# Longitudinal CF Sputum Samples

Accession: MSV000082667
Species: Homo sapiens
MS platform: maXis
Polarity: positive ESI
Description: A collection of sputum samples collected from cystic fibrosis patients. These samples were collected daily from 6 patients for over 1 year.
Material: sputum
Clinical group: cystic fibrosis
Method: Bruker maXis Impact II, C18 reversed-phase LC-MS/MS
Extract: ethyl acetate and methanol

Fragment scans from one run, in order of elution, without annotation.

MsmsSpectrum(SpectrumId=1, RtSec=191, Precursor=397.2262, msms={110.065: 100, 120.076: 77, 129.099: 45, 147.107: 46, 157.058: 72, 181.102: 44, 201.120: 46, 209.101: 90, 223.153: 46, 251.145: 50})

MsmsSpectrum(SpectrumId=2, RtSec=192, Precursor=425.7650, msms={84.075: 46, 86.091: 34, 110.066: 72, 120.076: 51, 129.098: 100, 132.100: 33, 159.088: 44, 215.137: 100, 284.120: 31, 348.162: 92})

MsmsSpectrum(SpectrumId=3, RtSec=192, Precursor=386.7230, msms={102.049: 39, 136.073: 21, 197.099: 17, 215.136: 57, 216.135: 19, 221.088: 17, 229.151: 23, 232.138: 27, 244.088: 34, 345.223: 100})

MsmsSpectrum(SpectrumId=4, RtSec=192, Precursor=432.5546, msms={110.067: 36, 120.076: 72, 129.099: 22, 201.120: 31, 215.137: 100, 217.130: 20, 229.113: 28, 258.097: 22, 275.124: 74, 417.202: 24})

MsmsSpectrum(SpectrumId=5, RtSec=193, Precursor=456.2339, msms={110.067: 46, 120.076: 45, 129.098: 47, 166.058: 37, 209.100: 74, 215.138: 100, 216.136: 32, 229.152: 68, 231.113: 30, 312.189: 31})

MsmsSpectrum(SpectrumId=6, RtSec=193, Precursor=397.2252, msms={110.067: 100, 120.077: 48, 129.098: 35, 130.082: 40, 147.111: 31, 157.056: 46, 175.067: 35, 209.102: 45, 223.153: 38, 322.186: 31})

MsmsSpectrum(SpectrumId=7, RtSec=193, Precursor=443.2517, msms={86.090: 15, 120.076: 15, 186.120: 18, 187.104: 24, 201.119: 15, 214.115: 34, 215.136: 77, 216.140: 14, 229.152: 100, 230.157: 15})

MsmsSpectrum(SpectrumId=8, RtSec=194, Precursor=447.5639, msms={86.091: 40, 110.066: 58, 120.077: 28, 129.097: 100, 157.057: 62, 175.066: 27, 187.105: 34, 203.065: 30, 209.100: 31, 305.180: 27})

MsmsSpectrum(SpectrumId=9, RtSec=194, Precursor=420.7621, msms={86.090: 41, 120.076: 29, 129.098: 57, 143.113: 29, 199.177: 64, 201.117: 27, 218.149: 28, 284.123: 100, 307.677: 40, 397.207: 34})

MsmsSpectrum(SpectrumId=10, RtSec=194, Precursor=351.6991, msms={110.066: 24, 120.084: 16, 129.097: 22, 130.062: 19, 132.075: 14, 159.085: 50, 170.057: 100, 186.119: 24, 188.080: 15, 225.099: 15})

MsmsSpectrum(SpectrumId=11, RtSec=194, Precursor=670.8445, msms={129.097: 14, 230.111: 76, 325.151: 13, 438.229: 17, 570.309: 9, 668.322: 11, 668.838: 11, 668.914: 21, 669.325: 29, 670.841: 100})

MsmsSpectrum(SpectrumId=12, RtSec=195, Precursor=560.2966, msms={120.076: 27, 201.120: 81, 215.138: 28, 229.117: 55, 356.130: 25, 357.177: 100, 358.168: 34, 470.261: 25, 557.375: 28, 558.255: 44})

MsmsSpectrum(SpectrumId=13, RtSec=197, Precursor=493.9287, msms={110.066: 41, 120.078: 45, 129.098: 23, 156.073: 59, 187.103: 19, 203.136: 20, 209.100: 24, 215.135: 100, 312.191: 51, 322.181: 22})

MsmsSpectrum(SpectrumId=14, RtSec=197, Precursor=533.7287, msms={120.075: 92, 228.130: 39, 229.116: 80, 235.103: 39, 263.101: 60, 273.133: 50, 516.705: 44, 530.273: 42, 531.276: 100, 533.725: 35})

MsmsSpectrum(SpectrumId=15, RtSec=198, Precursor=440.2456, msms={86.090: 54, 110.067: 100, 120.075: 97, 129.095: 40, 131.078: 53, 136.071: 35, 201.119: 43, 214.116: 50, 215.137: 60, 229.152: 65})

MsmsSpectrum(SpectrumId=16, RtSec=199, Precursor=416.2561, msms={110.066: 48, 120.078: 35, 129.098: 87, 156.074: 85, 201.120: 33, 225.170: 33, 270.189: 36, 284.120: 38, 355.281: 70, 383.275: 100})

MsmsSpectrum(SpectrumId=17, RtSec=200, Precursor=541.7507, msms={120.076: 78, 173.124: 90, 201.122: 100, 203.137: 59, 209.098: 72, 212.098: 78, 286.171: 67, 397.206: 73, 476.200: 70, 538.225: 60})

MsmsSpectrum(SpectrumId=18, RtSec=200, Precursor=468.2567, msms={110.065: 42, 120.076: 79, 129.098: 66, 136.071: 100, 159.084: 40, 229.152: 36, 235.140: 32, 260.195: 32, 339.206: 33, 446.254: 30})

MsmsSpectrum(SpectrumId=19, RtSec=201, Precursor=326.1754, msms={112.082: 50, 115.082: 30, 120.075: 49, 130.059: 23, 175.116: 54, 201.121: 100, 253.163: 56, 288.203: 97, 305.157: 51, 322.186: 39})

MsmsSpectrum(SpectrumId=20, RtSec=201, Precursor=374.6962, msms={86.091: 28, 102.050: 22, 120.077: 43, 129.098: 61, 132.097: 22, 181.055: 19, 197.124: 41, 215.135: 100, 217.079: 29, 229.152: 71})

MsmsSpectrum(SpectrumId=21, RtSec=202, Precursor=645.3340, msms={136.072: 10, 215.136: 14, 223.153: 64, 227.111: 10, 229.151: 12, 251.147: 100, 252.152: 19, 494.272: 15, 643.697: 10, 645.333: 82})

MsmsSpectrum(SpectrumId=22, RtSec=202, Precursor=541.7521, msms={120.076: 70, 136.070: 58, 173.125: 100, 199.177: 70, 201.120: 84, 203.099: 66, 229.150: 53, 231.094: 58, 249.124: 46, 267.132: 78})

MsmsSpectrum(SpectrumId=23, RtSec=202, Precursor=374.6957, msms={86.091: 17, 102.050: 22, 120.076: 37, 129.098: 96, 132.097: 18, 154.047: 16, 181.057: 31, 197.127: 18, 217.080: 38, 229.152: 100})

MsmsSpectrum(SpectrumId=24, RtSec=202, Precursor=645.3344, msms={110.066: 14, 215.137: 11, 223.152: 80, 227.113: 11, 251.149: 94, 252.152: 18, 494.273: 10, 600.810: 8, 643.710: 9, 645.333: 100})

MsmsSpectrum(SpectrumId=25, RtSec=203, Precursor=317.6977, msms={84.075: 15, 86.090: 12, 120.077: 100, 129.099: 15, 159.088: 16, 166.081: 22, 170.056: 15, 171.107: 10, 183.150: 8, 188.067: 21})

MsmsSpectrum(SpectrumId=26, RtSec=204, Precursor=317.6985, msms={84.076: 11, 103.049: 9, 120.076: 100, 121.079: 14, 129.098: 10, 141.096: 11, 166.083: 19, 170.057: 12, 185.159: 11, 188.065: 12})

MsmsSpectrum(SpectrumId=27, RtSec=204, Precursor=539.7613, msms={120.076: 75, 136.072: 100, 182.077: 58, 188.068: 40, 211.141: 32, 249.122: 34, 251.103: 40, 263.139: 43, 277.112: 42, 286.175: 57})

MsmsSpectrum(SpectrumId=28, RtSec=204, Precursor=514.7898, msms={86.091: 22, 201.123: 21, 215.135: 100, 243.130: 51, 244.131: 22, 357.174: 26, 358.176: 20, 368.193: 18, 456.250: 23, 460.249: 20})

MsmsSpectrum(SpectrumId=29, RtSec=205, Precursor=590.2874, msms={136.071: 100, 182.078: 84, 193.094: 32, 239.102: 86, 293.112: 22, 322.149: 18, 340.159: 22, 350.134: 35, 421.219: 35, 439.229: 48})

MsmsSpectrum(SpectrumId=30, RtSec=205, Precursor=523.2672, msms={102.051: 46, 110.066: 50, 120.076: 100, 129.099: 45, 159.086: 78, 171.108: 42, 201.118: 65, 229.116: 52, 229.150: 38, 245.071: 56})

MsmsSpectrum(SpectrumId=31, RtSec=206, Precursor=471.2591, msms={120.077: 66, 129.098: 59, 159.089: 94, 170.056: 63, 201.120: 31, 215.135: 39, 233.162: 64, 240.131: 31, 446.262: 100, 460.194: 36})

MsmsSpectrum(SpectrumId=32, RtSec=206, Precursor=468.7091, msms={120.076: 38, 129.097: 65, 130.060: 30, 159.088: 100, 170.056: 83, 190.065: 31, 233.161: 35, 240.130: 45, 260.195: 53, 460.197: 32})

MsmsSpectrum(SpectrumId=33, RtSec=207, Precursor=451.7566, msms={86.091: 53, 120.077: 79, 129.097: 29, 136.071: 24, 173.125: 100, 201.122: 26, 230.074: 33, 254.160: 44, 302.172: 53, 417.246: 25})

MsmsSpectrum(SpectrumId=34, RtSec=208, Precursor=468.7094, msms={86.091: 32, 120.076: 55, 129.098: 67, 130.060: 35, 132.076: 35, 136.070: 36, 159.088: 100, 170.056: 61, 240.132: 42, 460.195: 27})

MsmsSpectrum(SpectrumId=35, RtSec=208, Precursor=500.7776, msms={120.076: 25, 129.095: 23, 159.086: 44, 173.126: 67, 201.120: 20, 215.137: 100, 229.150: 23, 263.136: 50, 315.181: 40, 486.247: 33})

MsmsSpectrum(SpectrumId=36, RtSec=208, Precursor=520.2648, msms={110.066: 36, 120.075: 48, 129.098: 44, 143.112: 51, 157.056: 68, 203.084: 35, 244.089: 34, 260.104: 100, 263.139: 40, 373.180: 38})

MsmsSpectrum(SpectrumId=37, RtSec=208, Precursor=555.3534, msms={120.075: 10, 129.099: 13, 215.133: 9, 218.147: 13, 227.172: 7, 229.152: 10, 297.155: 16, 325.150: 15, 438.238: 7, 555.354: 100})

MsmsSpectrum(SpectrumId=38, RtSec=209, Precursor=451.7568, msms={86.091: 23, 129.099: 47, 173.124: 100, 174.128: 18, 199.175: 63, 201.120: 28, 260.196: 23, 281.112: 21, 417.241: 20, 441.284: 21})

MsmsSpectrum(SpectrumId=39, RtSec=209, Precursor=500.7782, msms={120.077: 16, 159.089: 42, 173.125: 99, 201.119: 30, 215.137: 100, 216.137: 14, 263.137: 22, 272.130: 16, 315.180: 24, 486.255: 38})

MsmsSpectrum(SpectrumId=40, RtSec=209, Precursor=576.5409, msms={136.070: 42, 187.105: 34, 201.119: 31, 243.132: 29, 306.156: 49, 421.888: 28, 435.202: 100, 436.203: 31, 466.910: 27, 548.284: 94})

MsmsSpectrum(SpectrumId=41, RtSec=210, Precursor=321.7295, msms={86.091: 66, 120.077: 19, 129.097: 18, 130.081: 53, 143.113: 100, 147.108: 39, 185.166: 20, 199.177: 47, 227.173: 38, 246.180: 69})

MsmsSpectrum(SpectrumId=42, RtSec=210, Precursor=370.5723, msms={86.091: 30, 129.099: 33, 155.077: 48, 157.103: 35, 225.170: 26, 242.200: 28, 270.189: 95, 284.125: 61, 355.279: 100, 356.280: 27})

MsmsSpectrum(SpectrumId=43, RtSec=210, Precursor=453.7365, msms={120.076: 38, 129.098: 48, 136.071: 25, 173.126: 64, 199.177: 55, 200.138: 23, 201.119: 35, 229.153: 100, 230.075: 45, 351.692: 28})

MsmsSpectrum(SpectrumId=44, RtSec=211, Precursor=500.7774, msms={86.090: 12, 129.098: 15, 159.087: 47, 173.125: 100, 201.121: 22, 215.136: 85, 272.124: 15, 298.153: 19, 315.179: 19, 486.256: 34})

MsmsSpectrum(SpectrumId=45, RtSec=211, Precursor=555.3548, msms={129.099: 3, 147.109: 7, 218.146: 11, 258.142: 4, 297.155: 7, 325.149: 10, 331.232: 3, 438.231: 4, 496.359: 8, 555.353: 100})

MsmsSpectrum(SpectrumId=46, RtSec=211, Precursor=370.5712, msms={86.091: 23, 129.098: 34, 147.108: 20, 155.079: 27, 157.106: 21, 225.168: 26, 242.195: 48, 270.190: 60, 284.123: 44, 355.278: 100})

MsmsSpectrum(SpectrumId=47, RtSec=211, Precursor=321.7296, msms={86.089: 46, 129.098: 39, 130.081: 53, 143.116: 100, 147.110: 80, 171.110: 32, 199.178: 82, 227.176: 41, 228.178: 31, 246.179: 91})

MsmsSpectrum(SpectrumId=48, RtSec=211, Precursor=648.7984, msms={102.049: 16, 129.060: 15, 136.071: 24, 229.151: 20, 258.105: 51, 421.170: 27, 520.246: 17, 548.284: 22, 619.319: 39, 648.797: 100})

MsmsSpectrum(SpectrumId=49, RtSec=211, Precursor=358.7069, msms={86.092: 9, 120.077: 25, 128.103: 8, 173.124: 100, 185.100: 28, 195.110: 26, 201.121: 15, 237.133: 28, 254.159: 32, 259.158: 11})

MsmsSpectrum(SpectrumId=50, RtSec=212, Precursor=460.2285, msms={110.066: 80, 120.077: 66, 129.097: 70, 130.060: 100, 159.090: 48, 201.120: 73, 229.116: 57, 233.111: 39, 235.114: 49, 237.119: 49})

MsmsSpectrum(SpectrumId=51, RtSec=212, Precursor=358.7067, msms={86.090: 14, 113.066: 14, 120.076: 18, 173.125: 100, 174.129: 15, 185.100: 21, 237.132: 34, 254.159: 47, 259.152: 18, 263.136: 20})

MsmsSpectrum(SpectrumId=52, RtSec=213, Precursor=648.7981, msms={102.050: 25, 136.070: 44, 137.075: 26, 215.138: 21, 229.152: 100, 258.107: 45, 364.192: 20, 548.284: 24, 643.634: 22, 648.792: 51})

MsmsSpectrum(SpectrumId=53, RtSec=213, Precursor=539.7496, msms={120.076: 100, 188.067: 71, 205.095: 49, 249.121: 40, 259.089: 64, 263.135: 31, 267.133: 49, 277.114: 58, 279.167: 73, 286.174: 45})

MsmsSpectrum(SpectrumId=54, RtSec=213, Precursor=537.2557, msms={120.076: 100, 136.071: 59, 188.069: 59, 201.121: 22, 215.139: 24, 231.094: 65, 235.117: 42, 243.130: 22, 259.089: 43, 345.164: 46})

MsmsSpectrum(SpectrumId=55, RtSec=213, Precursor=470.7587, msms={86.090: 25, 110.066: 17, 120.076: 100, 201.120: 23, 215.136: 46, 229.151: 26, 233.162: 52, 243.129: 26, 248.159: 30, 446.258: 55})

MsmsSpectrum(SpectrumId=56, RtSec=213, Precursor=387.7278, msms={120.078: 11, 129.097: 80, 141.099: 22, 145.093: 100, 159.088: 73, 170.058: 12, 173.087: 16, 186.121: 43, 246.178: 24, 303.201: 34})

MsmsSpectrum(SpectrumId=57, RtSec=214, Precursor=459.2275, msms={110.067: 49, 120.076: 38, 136.071: 58, 201.122: 30, 229.152: 25, 235.114: 39, 237.120: 100, 246.181: 16, 283.142: 21, 382.188: 15})

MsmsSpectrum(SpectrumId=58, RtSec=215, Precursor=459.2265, msms={110.067: 83, 120.076: 54, 136.071: 68, 192.098: 19, 200.135: 22, 201.120: 23, 235.117: 56, 237.121: 100, 283.143: 25, 441.198: 19})

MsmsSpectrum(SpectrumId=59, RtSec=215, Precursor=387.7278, msms={86.093: 18, 120.075: 18, 129.098: 87, 141.099: 35, 145.093: 100, 159.088: 76, 173.089: 26, 186.118: 69, 303.200: 44, 327.184: 17})

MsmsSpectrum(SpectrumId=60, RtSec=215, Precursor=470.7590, msms={86.091: 15, 120.076: 100, 201.120: 22, 215.132: 15, 233.162: 99, 248.159: 29, 261.159: 19, 282.144: 14, 446.260: 88, 447.260: 22})
